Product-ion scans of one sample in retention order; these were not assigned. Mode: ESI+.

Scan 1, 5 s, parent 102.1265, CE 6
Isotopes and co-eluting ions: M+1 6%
LARGE (10-100%): 102.1263
SMALL (0-10%): 100.1120 100.0749 100.0180

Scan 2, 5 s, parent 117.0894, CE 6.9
LARGE (10-100%): 115.1214 115.0931 114.0895
SMALL (0-10%): 115.0517 114.0630 113.1051 113.0781 112.1110 112.0705 111.0888 111.0408 108.0865 104.0678 101.1111

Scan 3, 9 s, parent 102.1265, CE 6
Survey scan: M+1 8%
LARGE (10-100%): 102.1265
SMALL (0-10%): 100.1087 100.0748

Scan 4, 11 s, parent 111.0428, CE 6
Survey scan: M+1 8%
LARGE (10-100%): 111.0425 108.0786
SMALL (0-10%): 109.0740 107.0839 106.0725 100.0739

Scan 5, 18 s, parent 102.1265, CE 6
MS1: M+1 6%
LARGE (10-100%): 102.1264
SMALL (0-10%): 100.0742

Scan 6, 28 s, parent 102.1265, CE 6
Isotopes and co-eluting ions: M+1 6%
LARGE (10-100%): 102.1265
SMALL (0-10%): 100.1123 100.0743 100.0493 100.0186

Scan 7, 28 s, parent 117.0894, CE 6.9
LARGE (10-100%): 115.1221 114.0897
SMALL (0-10%): 115.0952 115.0505 113.1125 111.0882 108.0407 107.0835 107.0583 100.0738

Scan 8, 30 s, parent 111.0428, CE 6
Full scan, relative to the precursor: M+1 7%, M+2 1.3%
LARGE (10-100%): 111.0425 108.0785
SMALL (0-10%): 109.0739 108.0671 107.0835 107.0583 106.0625 104.0698 100.0749

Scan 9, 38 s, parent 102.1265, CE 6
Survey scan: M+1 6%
LARGE (10-100%): 102.1264
SMALL (0-10%): 100.1088 100.0759

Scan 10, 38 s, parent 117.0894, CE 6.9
LARGE (10-100%): 115.1197 114.0894
SMALL (0-10%): 117.0879 115.0924 114.1111 114.0667 113.0684 112.0741 111.0918 110.0582 107.0836 107.0583

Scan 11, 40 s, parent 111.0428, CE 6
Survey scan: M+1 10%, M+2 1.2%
LARGE (10-100%): 111.0425 108.0788
SMALL (0-10%): 109.0763 109.0496 108.0425 107.0814 100.1118

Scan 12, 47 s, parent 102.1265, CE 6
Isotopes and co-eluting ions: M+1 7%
LARGE (10-100%): 102.1265
SMALL (0-10%): 100.0741

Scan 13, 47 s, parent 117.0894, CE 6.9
LARGE (10-100%): 115.1222 115.0954 115.0844 114.0900
SMALL (0-10%): 115.0511 114.1371 114.0632 111.0918 111.0405 110.0959 104.0670 102.1095 101.1084 100.0182

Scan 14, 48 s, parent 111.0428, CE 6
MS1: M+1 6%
LARGE (10-100%): 111.0426 108.0788
SMALL (0-10%): 109.0830 109.0500 107.0835 107.0727 107.0574 100.1086 100.0982

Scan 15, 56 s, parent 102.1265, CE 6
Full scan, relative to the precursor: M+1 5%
LARGE (10-100%): 102.1264
SMALL (0-10%): 100.0733

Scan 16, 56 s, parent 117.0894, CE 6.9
LARGE (10-100%): 115.1216 115.0923 114.0902
SMALL (0-10%): 115.0431 114.1299 113.1074 112.0721 109.0749 108.0552 107.0572 101.1045

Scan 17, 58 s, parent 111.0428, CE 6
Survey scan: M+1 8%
LARGE (10-100%): 111.0422 108.0780
SMALL (0-10%): 109.0827 109.0505 109.0203 107.0843 106.0734

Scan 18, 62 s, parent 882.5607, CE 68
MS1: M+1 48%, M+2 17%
LARGE (10-100%): 285.1786 216.1205 202.1041 195.0626 184.1670 175.0930 174.0892 159.0632 133.0847 123.1152 102.0900
SMALL (0-10%): 397.2073 196.0656 166.1558

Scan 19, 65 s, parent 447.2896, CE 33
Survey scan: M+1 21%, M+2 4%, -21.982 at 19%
LARGE (10-100%): 447.2897 438.1908 437.1893
SMALL (0-10%): 443.3269 439.1898 334.1208 303.1176 256.2598 228.2266 135.0778 123.1156 120.0849 119.0833 117.0899

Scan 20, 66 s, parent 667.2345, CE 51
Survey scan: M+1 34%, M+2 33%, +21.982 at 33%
LARGE (10-100%): 397.2094 365.1812 196.0652 195.0627 174.0890
SMALL (0-10%): 448.1938 333.1552 322.1435 192.0990 188.1043 175.0923 147.0786 133.0850 108.0778

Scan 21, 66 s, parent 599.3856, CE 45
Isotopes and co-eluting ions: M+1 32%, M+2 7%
LARGE (10-100%): 195.0635 174.0898
SMALL (0-10%): 448.1930 397.2091 365.1833 336.1565 236.1257 224.1257 200.1048 196.0664 192.1002 175.0932 167.0684 160.0738

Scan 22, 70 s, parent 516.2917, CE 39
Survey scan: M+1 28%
LARGE (10-100%): 512.3155 511.3124 381.2502 119.0833 102.0900 101.1055
SMALL (0-10%): 513.3116 505.3328 493.3018 437.2399 382.2561 301.1145 221.0181 103.0929

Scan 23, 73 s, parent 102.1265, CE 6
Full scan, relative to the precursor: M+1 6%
LARGE (10-100%): 102.1266 100.0741
SMALL (0-10%): 100.1121

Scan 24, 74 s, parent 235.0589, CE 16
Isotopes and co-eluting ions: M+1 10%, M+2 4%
LARGE (10-100%): 232.1217 231.1181
SMALL (0-10%): 235.0585 233.1223 230.2451 228.2293 186.2191 181.0234 146.1151 142.1572 124.0859 123.1149 106.0848 102.0900

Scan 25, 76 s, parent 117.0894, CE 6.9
LARGE (10-100%): 115.0517 114.0895
SMALL (0-10%): 115.0933 112.1108 112.0740 110.0689 107.0815 104.0605 103.0456 100.1086

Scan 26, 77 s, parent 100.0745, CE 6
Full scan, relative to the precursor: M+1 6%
LARGE (10-100%): 100.0744
SMALL (0-10%): 100.1353 100.1091 100.0202

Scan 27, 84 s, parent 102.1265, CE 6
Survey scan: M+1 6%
LARGE (10-100%): 102.1264 100.0741
SMALL (0-10%): 100.1104 100.0206

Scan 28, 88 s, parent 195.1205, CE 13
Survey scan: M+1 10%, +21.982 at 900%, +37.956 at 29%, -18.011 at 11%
LARGE (10-100%): 102.0903
SMALL (0-10%): 146.1154 123.1150 103.0933

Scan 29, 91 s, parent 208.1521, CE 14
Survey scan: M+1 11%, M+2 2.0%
LARGE (10-100%): 203.1808 202.1783 102.0902
SMALL (0-10%): 208.1524 204.1834 160.1096 146.1161 123.1152 104.0953 103.0930

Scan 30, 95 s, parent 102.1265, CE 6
LARGE (10-100%): 102.1265
SMALL (0-10%): 100.1086 100.0741

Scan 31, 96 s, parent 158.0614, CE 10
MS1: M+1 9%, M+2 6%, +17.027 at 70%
LARGE (10-100%): 158.0615 131.1158 112.0741
SMALL (0-10%): 156.1110 153.0652 136.0381 130.0655 129.1013 126.1251 124.0844 114.0920 111.0419 104.0602 100.0738

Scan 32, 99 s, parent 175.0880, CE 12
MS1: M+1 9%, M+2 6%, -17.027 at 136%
LARGE (10-100%): 175.0881 173.0755 172.1671 171.1471 158.0613 129.1006 112.0743
SMALL (0-10%): 172.1509 170.0620 159.0642 138.0516 130.1566 114.0896 113.0767

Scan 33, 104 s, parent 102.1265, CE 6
LARGE (10-100%): 102.1264
SMALL (0-10%): 100.1101 100.0738

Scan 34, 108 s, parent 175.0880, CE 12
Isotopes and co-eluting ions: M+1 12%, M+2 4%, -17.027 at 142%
LARGE (10-100%): 175.0871 172.1673 171.1474 159.0642 158.0613 112.0742
SMALL (0-10%): 173.0756 172.1501 160.0592 129.1008 126.1257 126.0888 114.0905 113.0786

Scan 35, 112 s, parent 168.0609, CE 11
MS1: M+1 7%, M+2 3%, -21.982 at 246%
LARGE (10-100%): 168.0611 159.0645 158.0614 112.0745
SMALL (0-10%): 160.0572 148.0854 130.1027 129.0999 121.0630 118.0402 114.0897 113.1054 113.0770 111.0429

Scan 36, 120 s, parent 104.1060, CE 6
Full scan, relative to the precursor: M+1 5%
LARGE (10-100%): 104.1060
SMALL (0-10%): 102.1268

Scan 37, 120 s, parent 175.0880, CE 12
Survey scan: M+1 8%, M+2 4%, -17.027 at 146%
LARGE (10-100%): 171.1479 158.0609 112.0740
SMALL (0-10%): 175.0874 173.0759 172.1682 160.0571 159.0648 141.0883 137.0679 129.1008 120.0510 116.0139 112.0520

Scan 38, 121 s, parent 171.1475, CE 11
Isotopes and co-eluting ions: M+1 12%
LARGE (10-100%): 171.1479 159.0649 158.0615 112.0741
SMALL (0-10%): 169.0731 168.0597 160.0575 152.0683 129.1019 121.0622 118.9835 118.0386 114.0889 113.0779

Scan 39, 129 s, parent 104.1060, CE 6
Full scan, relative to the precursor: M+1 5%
LARGE (10-100%): 104.1061
SMALL (0-10%): 102.1259

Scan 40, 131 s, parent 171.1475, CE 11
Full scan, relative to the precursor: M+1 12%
LARGE (10-100%): 171.1480 158.0612 112.0744
SMALL (0-10%): 169.1392 168.1100 160.0573 159.0645 154.1556 152.0689 129.0997 123.0888 118.0396 111.0424 102.0537

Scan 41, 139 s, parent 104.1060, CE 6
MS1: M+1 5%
LARGE (10-100%): 104.1060
SMALL (0-10%): 102.1261

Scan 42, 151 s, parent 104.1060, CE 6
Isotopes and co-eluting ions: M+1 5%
LARGE (10-100%): 104.1061
SMALL (0-10%): 102.1263

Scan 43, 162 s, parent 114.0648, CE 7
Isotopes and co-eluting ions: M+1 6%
LARGE (10-100%): 114.0644 112.1103 111.0427
SMALL (0-10%): 112.0842 112.0739 112.0469 111.0888 111.0791 110.0591 109.0358 108.0598 107.0836 100.1120

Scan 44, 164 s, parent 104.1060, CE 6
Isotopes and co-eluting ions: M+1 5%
LARGE (10-100%): 104.1060
SMALL (0-10%): 102.1261

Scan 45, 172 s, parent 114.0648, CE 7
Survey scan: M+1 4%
LARGE (10-100%): 114.0650
SMALL (0-10%): 111.0424

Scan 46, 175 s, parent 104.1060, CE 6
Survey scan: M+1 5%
LARGE (10-100%): 104.1061
SMALL (0-10%): 102.1257

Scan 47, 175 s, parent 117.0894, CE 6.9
LARGE (10-100%): 114.0649
SMALL (0-10%): 115.0677

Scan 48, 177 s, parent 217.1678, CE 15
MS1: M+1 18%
LARGE (10-100%): 114.0645
SMALL (0-10%): 217.1676 160.1105 115.0673

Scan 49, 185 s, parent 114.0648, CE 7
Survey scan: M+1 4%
LARGE (10-100%): 114.0648
SMALL (0-10%): 114.1225 114.1044

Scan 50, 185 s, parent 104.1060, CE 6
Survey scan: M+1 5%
LARGE (10-100%): 104.1060 102.1264

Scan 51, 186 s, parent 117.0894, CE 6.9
LARGE (10-100%): 114.0651
SMALL (0-10%): 115.0679

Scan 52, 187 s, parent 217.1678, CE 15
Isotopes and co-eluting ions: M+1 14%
LARGE (10-100%): 114.0646
SMALL (0-10%): 217.1678 160.1103 115.0679

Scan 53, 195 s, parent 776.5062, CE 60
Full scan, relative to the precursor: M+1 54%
LARGE (10-100%): 256.8186 196.8627 138.9044 136.0460 114.0643
SMALL (0-10%): 254.8201 235.0587 200.8572 198.8596 184.0703 140.9026 115.0664 112.8948 102.1263

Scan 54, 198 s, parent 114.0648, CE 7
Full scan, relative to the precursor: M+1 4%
LARGE (10-100%): 114.0647
SMALL (0-10%): 114.1225 114.1048

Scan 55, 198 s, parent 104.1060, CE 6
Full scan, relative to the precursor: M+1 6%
LARGE (10-100%): 104.1060 102.1265
SMALL (0-10%): 101.1145

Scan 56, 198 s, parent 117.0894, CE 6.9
LARGE (10-100%): 114.0649
SMALL (0-10%): 115.0677

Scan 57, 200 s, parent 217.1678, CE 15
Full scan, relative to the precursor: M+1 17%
LARGE (10-100%): 114.0646
SMALL (0-10%): 217.1671 160.1100 115.0680

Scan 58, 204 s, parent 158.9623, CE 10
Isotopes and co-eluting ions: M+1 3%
LARGE (10-100%): 114.0644
SMALL (0-10%): 157.1418 129.1011 124.0860 115.0682 114.0879 112.1106 112.0743 111.0888 111.0423 109.0751

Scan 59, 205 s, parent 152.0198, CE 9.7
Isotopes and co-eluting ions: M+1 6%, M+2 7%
LARGE (10-100%): 150.1250 150.1101 148.1099 114.0643
SMALL (0-10%): 149.1126 148.0855 130.0648 115.0683 114.1011 112.1104 110.0592 107.0585 102.0887 100.1097

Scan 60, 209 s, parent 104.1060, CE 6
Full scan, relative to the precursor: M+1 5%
LARGE (10-100%): 104.1061 102.1265

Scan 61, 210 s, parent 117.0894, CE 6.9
LARGE (10-100%): 114.0647
SMALL (0-10%): 115.0676

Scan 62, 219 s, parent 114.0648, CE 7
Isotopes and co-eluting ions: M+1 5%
LARGE (10-100%): 114.0650
SMALL (0-10%): 112.0731 112.0378 111.0521 111.0416 100.0737

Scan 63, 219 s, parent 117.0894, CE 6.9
LARGE (10-100%): 114.0646
SMALL (0-10%): 115.0679 112.1109

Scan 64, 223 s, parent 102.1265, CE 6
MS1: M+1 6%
LARGE (10-100%): 102.1264
SMALL (0-10%): 100.1107 100.0826 100.0185

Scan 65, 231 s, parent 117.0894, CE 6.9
LARGE (10-100%): 114.0646
SMALL (0-10%): 115.1218 115.0679 114.0882 112.0749 111.0888 102.0884 100.0739

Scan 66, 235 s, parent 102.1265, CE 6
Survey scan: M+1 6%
LARGE (10-100%): 102.1264
SMALL (0-10%): 100.1100 100.0807

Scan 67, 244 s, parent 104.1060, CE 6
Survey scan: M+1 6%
LARGE (10-100%): 104.1057 102.1265

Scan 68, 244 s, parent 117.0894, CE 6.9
LARGE (10-100%): 114.0645
SMALL (0-10%): 115.1216 115.0682 114.0889 113.0755 112.1105 112.0748 101.1182 101.1041 100.1124 100.0742

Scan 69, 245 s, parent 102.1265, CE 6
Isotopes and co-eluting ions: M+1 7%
LARGE (10-100%): 102.1262
SMALL (0-10%): 100.1113 100.0727

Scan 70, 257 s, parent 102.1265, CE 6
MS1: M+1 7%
LARGE (10-100%): 102.1264
SMALL (0-10%): 100.1110 100.0751

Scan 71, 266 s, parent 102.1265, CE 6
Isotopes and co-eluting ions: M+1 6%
LARGE (10-100%): 102.1264
SMALL (0-10%): 100.1123 100.0913 100.0737 100.0188

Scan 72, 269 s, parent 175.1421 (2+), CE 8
LARGE (10-100%): 185.1378 175.1419 171.1499 158.0612
SMALL (0-10%): 186.2192 186.1216 184.1202 180.0988 170.1258 154.5838 140.5866 114.0906 114.0645 112.0742

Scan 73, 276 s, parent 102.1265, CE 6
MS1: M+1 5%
LARGE (10-100%): 102.1263
SMALL (0-10%): 100.1094 100.0818

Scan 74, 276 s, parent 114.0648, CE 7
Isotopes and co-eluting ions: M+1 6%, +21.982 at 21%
LARGE (10-100%): 114.0648 112.1108 112.0762 112.0478 111.0898 111.0430
SMALL (0-10%): 111.0785 109.0349 108.0778 106.0482 105.0663 104.0949 102.0905 100.0740

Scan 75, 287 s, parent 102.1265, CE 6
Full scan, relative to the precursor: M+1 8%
LARGE (10-100%): 102.1263
SMALL (0-10%): 100.1100

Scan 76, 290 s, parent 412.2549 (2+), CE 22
LARGE (10-100%): 422.2390 421.2057 420.2596 408.2611 406.2428 405.2125 394.2449 307.1637 281.1493 266.1022 238.1072 141.1008 130.1317 113.1056

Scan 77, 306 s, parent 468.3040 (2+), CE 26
LARGE (10-100%): 477.2794 465.2813 463.3007 324.1922 281.1501 238.1075 206.9797 201.1692 184.0712 130.1325 122.9225 115.0848 113.1054 104.1061

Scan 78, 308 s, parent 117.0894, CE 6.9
LARGE (10-100%): 115.1204 115.1065 114.8908 114.1045 114.0634 112.1107 112.0738 111.0424 109.0749 107.0151 102.0905
SMALL (0-10%): 117.0908

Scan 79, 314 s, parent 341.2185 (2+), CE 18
LARGE (10-100%): 351.2018 351.1749 350.1700 341.2187 336.1548 334.1760 265.1190 238.1081 202.0862 192.9641 130.1324 115.0846 113.1054 104.1170

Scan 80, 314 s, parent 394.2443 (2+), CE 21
LARGE (10-100%): 406.2419 405.2123 399.3135 397.2982 394.2441 391.1974 385.2987 382.2449 281.1492 266.1014 238.1078 130.1320 115.0849 113.1056

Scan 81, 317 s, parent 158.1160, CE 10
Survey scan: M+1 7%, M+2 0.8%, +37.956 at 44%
LARGE (10-100%): 158.1158
SMALL (0-10%): 158.0596 157.1449

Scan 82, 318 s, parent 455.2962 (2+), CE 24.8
LARGE (10-100%): 465.2807 463.3009 455.2955 450.2118 449.2851 448.2524 281.1484 254.1625 238.1076 201.1684 130.1320 122.9228 115.0850 113.1058

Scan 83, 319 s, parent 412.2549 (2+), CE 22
LARGE (10-100%): 421.2054 410.2720 408.2607 407.2424 406.2419 405.2113 394.2439 324.1911 281.1494 266.1033 238.1074 130.1321 115.0850 113.1056

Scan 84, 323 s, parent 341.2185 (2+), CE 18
LARGE (10-100%): 354.2552 351.1730 350.1701 341.2177 336.1547 334.1759 332.1620 324.1902 265.1175 238.1072 130.1322 115.0848 113.1053 104.1170

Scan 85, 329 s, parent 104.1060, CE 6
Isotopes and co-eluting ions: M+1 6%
LARGE (10-100%): 104.1055 102.1262 102.0530
SMALL (0-10%): 102.0901 102.0734 101.8619 101.1076 101.0915 101.0702 100.0211

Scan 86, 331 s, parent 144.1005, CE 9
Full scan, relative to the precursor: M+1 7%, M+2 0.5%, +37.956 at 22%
LARGE (10-100%): 144.1004
SMALL (0-10%): 144.1643 144.1452

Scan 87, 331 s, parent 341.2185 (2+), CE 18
LARGE (10-100%): 351.1706 350.1691 346.1736 341.2184 337.1566 336.1558 334.1757 332.1614 265.1174 238.1079 130.1320 115.0846 113.1062 104.1169

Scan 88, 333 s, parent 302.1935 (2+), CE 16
LARGE (10-100%): 311.2127 309.1771 308.1607 302.1930 286.2666 166.0814 130.1324 123.1147 113.1061 102.0899
SMALL (0-10%): 314.2631 307.1638 304.2084 115.0848

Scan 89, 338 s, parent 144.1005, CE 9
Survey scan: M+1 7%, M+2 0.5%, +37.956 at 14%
LARGE (10-100%): 144.1006
SMALL (0-10%): 144.1643

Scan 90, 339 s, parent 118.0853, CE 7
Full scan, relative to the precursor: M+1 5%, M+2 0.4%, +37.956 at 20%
LARGE (10-100%): 118.0850
SMALL (0-10%): 112.1098

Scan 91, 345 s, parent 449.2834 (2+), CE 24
LARGE (10-100%): 449.2831 437.2864 318.0514 211.0143 200.0351 193.0045 180.0501 179.0427 175.0043 167.0254 165.0092 130.1326 124.0379 113.1060

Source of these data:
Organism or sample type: Homo sapiens
Mass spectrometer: Agilent 6550 QTOF
Method: HILIC positive mode
Material: follicular fluid
This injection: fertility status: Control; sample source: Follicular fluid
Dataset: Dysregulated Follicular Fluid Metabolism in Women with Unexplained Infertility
